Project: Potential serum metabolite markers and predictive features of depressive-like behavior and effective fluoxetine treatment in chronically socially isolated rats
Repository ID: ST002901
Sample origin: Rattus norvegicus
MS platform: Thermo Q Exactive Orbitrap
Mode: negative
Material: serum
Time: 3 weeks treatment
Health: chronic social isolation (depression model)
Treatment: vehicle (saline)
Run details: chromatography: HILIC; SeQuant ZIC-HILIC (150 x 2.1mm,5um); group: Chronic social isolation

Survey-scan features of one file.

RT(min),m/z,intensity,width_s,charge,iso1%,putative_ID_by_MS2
12.22,135.031,1.6e6,20,1,4,
12.22,113.037,1.4e6,10,-,-,
12.22,188.105,1.3e6,13,1,10,
12.22,165.041,8.2e5,26,-,-,
12.22,114.021,7.9e5,13,-,-,
12.22,148.063,5.8e5,13,-,-,
12.22,145.099,5.5e5,13,-,-,
12.28,149.995,5.5e5,277,-,-,
12.34,132.031,3.2e6,13,1,4,
12.34,137.042,6.6e5,17,-,-,
12.45,89.025,4.3e7,13,-,-,
12.45,101.025,6.2e5,36,-,-,
12.50,92.035,7.0e5,17,-,-,
12.67,89.025,4.8e7,26,1,3,
12.67,203.068,7.7e5,13,1,8,
12.72,91.004,2.3e6,26,-,-,
12.72,242.076,1.6e6,13,1,6,
12.72,103.041,7.0e5,59,-,-,
12.78,131.084,3.2e7,10,1,6,
12.78,174.089,2.8e7,13,1,7,
12.78,349.184,2.6e6,10,-,-,
12.78,195.052,1.9e6,16,-,-,C6H12O7 [M-H]-
12.78,87.009,1.6e6,30,-,-,
12.78,371.166,8.7e5,13,-,-,C12H24N6NaO6-
12.83,92.035,7.6e5,10,-,-,
12.89,89.025,4.8e7,17,-,-,
13.00,214.049,2.7e6,13,1,6,C5H13NO6P-
13.05,274.104,9.0e5,13,1,11,C10H16N3O6-
13.11,87.009,1.3e6,20,-,-,
13.16,89.025,4.1e7,20,-,-,
13.22,87.009,1.4e6,33,-,-,
13.22,132.869,5.5e5,67,-,-,
13.39,253.050,8.8e5,10,-,-,
13.77,112.987,2.5e6,53,-,-,
13.89,89.025,4.4e7,47,1,3,
13.94,302.101,1.7e7,17,1,9,C9H21NO8P-
13.94,242.080,5.9e6,17,1,7,
13.94,87.009,1.4e6,26,-,-,
13.94,92.035,7.6e5,123,-,-,
13.94,103.041,6.8e5,86,-,-,
13.94,559.204,5.7e5,13,1,20,
14.11,89.025,4.1e7,56,1,3,
14.11,91.004,2.7e6,96,-,-,
14.16,89.025,4.0e7,17,1,3,
14.27,87.009,1.3e6,20,-,-,
14.66,112.987,2.1e6,13,-,-,
14.71,87.009,1.3e6,13,-,-,
14.71,92.035,7.6e5,13,-,-,
14.93,89.025,4.1e7,49,-,-,
15.04,61.988,5.7e5,17,-,-,
15.10,91.004,2.2e6,17,-,-,
15.21,158.980,1.1e6,59,1,12,
15.26,112.987,2.1e6,16,-,-,
15.37,186.126,7.5e5,13,1,7,
15.43,92.035,8.2e5,62,-,-,
15.59,89.025,4.1e7,36,-,-,
15.64,132.869,5.7e5,46,-,-,
15.75,91.004,1.8e6,46,-,-,
15.86,96.961,2.6e6,16,-,-,
15.86,160.843,1.3e6,16,1,2,
15.86,187.862,5.8e5,13,-,-,
15.92,61.988,7.7e5,43,-,-,
16.08,91.004,2.2e6,23,-,-,
16.14,154.063,4.7e7,13,-,-,
16.14,89.025,4.4e7,30,-,-,
16.14,163.074,7.4e6,16,-,-,
16.14,87.009,1.5e6,39,-,-,
16.14,92.035,9.3e5,39,-,-,
16.14,309.132,9.2e5,13,1,12,
16.14,110.074,6.4e5,13,-,-,
16.52,89.025,4.3e7,26,1,3,
16.52,173.105,3.5e7,13,1,7,
16.52,131.084,1.1e7,13,1,6,
16.52,183.113,2.4e6,13,-,-,
16.52,87.009,1.4e6,26,-,-,
16.52,156.079,7.5e5,13,1,6,
16.52,347.216,6.9e5,13,-,-,
16.52,219.110,6.0e5,13,-,-,
16.52,241.092,5.5e5,13,1,7,
16.63,168.079,4.8e6,10,1,8,
16.69,87.009,1.2e6,30,-,-,
16.80,91.004,1.8e6,13,-,-,
16.85,91.004,2.1e6,23,-,-,
16.91,89.025,4.2e7,23,1,3,
16.91,145.099,5.3e6,13,1,7,
16.91,112.987,2.1e6,128,-,-,
16.91,87.009,1.3e6,49,-,-,
16.91,103.041,6.8e5,128,-,-,
17.07,89.025,4.0e7,10,-,-,
17.13,91.004,2.2e6,26,-,-,
17.18,239.115,5.5e5,17,1,10,
17.24,89.025,4.1e7,16,-,-,
17.29,131.084,1.4e6,13,1,5,
17.40,89.025,3.9e7,13,1,3,
17.40,90.028,1.3e6,16,-,-,
17.56,89.025,3.6e7,17,1,4,
17.62,91.004,2.5e6,40,-,-,
17.62,112.987,1.9e6,17,-,-,
17.67,89.025,3.9e7,43,-,-,
17.73,87.009,1.1e6,13,-,-,
